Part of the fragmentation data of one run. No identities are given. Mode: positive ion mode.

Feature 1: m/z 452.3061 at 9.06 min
TALL (over 30%): 452.3011
MEDIUM (5 to 30%): 449.3337,441.3199,434.4646,413.2771,407.3628,407.2422,407.2101,391.1930,329.1851,322.2240,225.2676,155.0984,90.0272

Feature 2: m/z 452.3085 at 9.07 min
TALL (over 30%): 452.3019
MEDIUM (5 to 30%): 449.6592,399.3250
SHORT (up to 5%): 450.3179,441.3337,437.2310,433.4867,400.2762,351.2014,301.2033,295.1887,232.1212,212.8933,197.2234

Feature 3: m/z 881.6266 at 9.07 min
TALL (over 30%): 881.6174
SHORT (up to 5%): 878.6166,808.4408,621.7699,466.5363,421.8837,397.1564,376.3351,369.2069,307.9278,306.8844,273.1595,226.9492

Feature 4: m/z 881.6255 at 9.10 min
TALL (over 30%): 881.6173
SHORT (up to 5%): 877.6848,858.3721,837.4159,830.0770,573.1647,511.1057,494.5710,437.1906,267.1827,236.1596,200.9472,172.0958,51.9299

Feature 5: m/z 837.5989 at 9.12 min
TALL (over 30%): 837.5904
SHORT (up to 5%): 834.8704,833.6348,702.8613,634.8796,566.8864,562.8811,554.2573,492.1129,471.2343,437.1871,418.2821,379.9193,226.9523

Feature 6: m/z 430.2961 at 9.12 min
TALL (over 30%): 430.2910,226.9508
MEDIUM (5 to 30%): 428.3754,428.3474,428.2321,427.7750,427.3006,166.0902,163.0177
SHORT (up to 5%): 427.3303,412.3197,275.1007,158.9617,148.9565

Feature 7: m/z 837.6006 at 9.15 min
TALL (over 30%): 837.5902
MEDIUM (5 to 30%): 226.9521
SHORT (up to 5%): 834.6196,770.8390,634.8397,600.2084,583.8932,568.8989,566.8821,498.9113,437.1872,330.9542,289.9193,158.9595

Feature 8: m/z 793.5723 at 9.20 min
TALL (over 30%): 793.5646
SHORT (up to 5%): 790.6167,707.3282,617.3611,590.8535,467.5388,438.2447,435.1738,385.2839,263.1233,252.8865,226.9508,193.0863,122.0780

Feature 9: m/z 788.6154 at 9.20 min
TALL (over 30%): 788.6136,786.9346,786.4657,785.4501,743.4012,688.9541,513.4078,430.3929,379.9309,363.8649,243.9365,242.9307,226.9516,158.9645

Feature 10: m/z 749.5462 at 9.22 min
TALL (over 30%): 749.5362
SHORT (up to 5%): 747.9449,746.4829,729.0203,674.7247,577.7676,568.4621,494.5531,444.9367,430.9175,327.9268,292.9057,228.8882,226.9532

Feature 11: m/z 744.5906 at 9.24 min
TALL (over 30%): 744.5807,226.9471
MEDIUM (5 to 30%): 609.0320,551.1472,536.8589,482.8539,466.5367,447.8214,415.1049,383.1032,302.2199,225.1307,196.1322,132.9835

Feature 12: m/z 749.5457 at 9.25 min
TALL (over 30%): 749.5390
SHORT (up to 5%): 747.3828,745.5311,732.5710,731.5587,710.3538,693.3492,584.4652,525.2911,495.8816,467.5400,466.5249,456.8586,329.1821

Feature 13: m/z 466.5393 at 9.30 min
TALL (over 30%): 466.5356
MEDIUM (5 to 30%): 430.9089,383.2392,225.9495,136.0582
SHORT (up to 5%): 242.2858

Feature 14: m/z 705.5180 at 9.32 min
TALL (over 30%): 705.5118
MEDIUM (5 to 30%): 703.4919,701.9280,701.4799,672.8588,573.1405,572.8641,566.9013,494.5702,481.8960,430.9167,347.1771,226.9514,139.9699

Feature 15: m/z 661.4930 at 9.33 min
TALL (over 30%): 659.4821,621.0156,591.3852,586.2417,577.2599,562.2431,533.3821,403.2401,398.2438,297.1924,277.1708,226.9498,219.1793

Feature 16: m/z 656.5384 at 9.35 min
TALL (over 30%): 653.6281,639.5036,590.3214,524.8306,504.8347,494.5706,449.6679,408.1674,365.0465,357.3377,301.2104,249.9194,173.1339,167.1115

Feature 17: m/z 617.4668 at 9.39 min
TALL (over 30%): 617.4597
SHORT (up to 5%): 614.3671,584.8845,578.8496,556.2664,534.7905,420.8833,347.2926,336.1267,264.1336,263.1273,226.9472,219.1796,215.1122

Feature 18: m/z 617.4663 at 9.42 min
TALL (over 30%): 617.4606
MEDIUM (5 to 30%): 615.4364,582.3938,381.3069,379.9506,294.1471,187.0799
SHORT (up to 5%): 613.5448,606.8192,602.3798,367.0155,337.1332,206.1352,90.9741

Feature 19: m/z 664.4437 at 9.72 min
TALL (over 30%): 664.4396
MEDIUM (5 to 30%): 662.4640,661.9748,661.4867,661.4337,653.4406,430.9194,362.9297,307.9563,226.9532
SHORT (up to 5%): 655.3143,629.9618,627.4665,460.8541

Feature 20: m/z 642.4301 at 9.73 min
TALL (over 30%): 642.4240
MEDIUM (5 to 30%): 640.2801,639.9357,631.4291,618.3661,572.4748,531.4222,424.8207,383.3217,380.2766,370.2064,363.9413,306.8954,226.9492

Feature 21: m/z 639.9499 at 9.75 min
TALL (over 30%): 639.9500,636.3936,631.4757,628.7429,623.7869,614.2496,534.9651,502.3514,468.3439,422.2398,358.2715,305.1612,226.9473,218.1028

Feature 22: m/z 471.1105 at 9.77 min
TALL (over 30%): 471.1052
MEDIUM (5 to 30%): 468.5364,172.1150
SHORT (up to 5%): 469.3028,468.4902,468.2928,467.5329,450.9652,286.0407,268.0345,174.1110,173.1177,128.1437,116.0511

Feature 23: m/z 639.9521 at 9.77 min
TALL (over 30%): 639.9462,632.0017,402.2864
MEDIUM (5 to 30%): 632.9728,632.4822,631.4106,611.0679,571.8989,507.1416,505.1216,465.2698,421.2457,336.2546,254.1475

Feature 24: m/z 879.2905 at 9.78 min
TALL (over 30%): 473.1032,472.1052,471.1065
MEDIUM (5 to 30%): 744.8843,475.1042,474.1084,336.8462,310.8937,288.0268,245.1195,226.9532,172.1163,128.1353
SHORT (up to 5%): 242.9214

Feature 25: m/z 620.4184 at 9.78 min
TALL (over 30%): 620.4127
MEDIUM (5 to 30%): 618.4319,617.9328,609.9319
SHORT (up to 5%): 507.7912,485.3286,377.2245,362.2233,276.1584,243.1634,232.1247,188.1022,166.1277,144.0807

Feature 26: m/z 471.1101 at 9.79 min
TALL (over 30%): 471.1043,172.1151
MEDIUM (5 to 30%): 469.4473,468.5365,467.5398,419.2677,395.3185,303.1930,299.1277,270.0142,266.0227,204.0856,173.1168,116.0534

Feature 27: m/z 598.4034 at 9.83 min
TALL (over 30%): 598.3983
MEDIUM (5 to 30%): 595.9206
SHORT (up to 5%): 596.5922,596.4102,596.3091,587.9402,587.9003,587.4078,347.2778,336.7619,292.2352,265.1762,188.1049,178.1165

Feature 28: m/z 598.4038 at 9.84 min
TALL (over 30%): 598.4001
SHORT (up to 5%): 596.4227,595.9197,595.3798,587.9072,587.4066,461.2653,380.2887,298.1685,226.9539,221.1396,199.1269,177.1117,133.0844

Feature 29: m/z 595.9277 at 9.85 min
TALL (over 30%): 595.9208
MEDIUM (5 to 30%): 587.9184,587.4081,543.8785,468.8532,456.8554,421.2474,406.7621,380.7818,337.3653,320.2170,254.3000,208.0631,134.0946

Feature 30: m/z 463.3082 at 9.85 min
TALL (over 30%): 463.3022
MEDIUM (5 to 30%): 460.3206,447.4306,417.2007,300.8070,270.2437,226.9550,222.1072,135.0505,135.0020

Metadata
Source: Cyanobacteria
Mass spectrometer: maXis
Study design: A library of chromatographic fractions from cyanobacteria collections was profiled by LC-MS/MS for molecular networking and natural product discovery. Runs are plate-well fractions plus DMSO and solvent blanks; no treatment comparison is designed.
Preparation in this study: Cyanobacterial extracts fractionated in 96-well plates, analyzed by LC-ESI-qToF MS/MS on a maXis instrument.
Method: LC-ESI-qToF MS/MS, maXis
Dataset: Cyanobacteria
MassIVE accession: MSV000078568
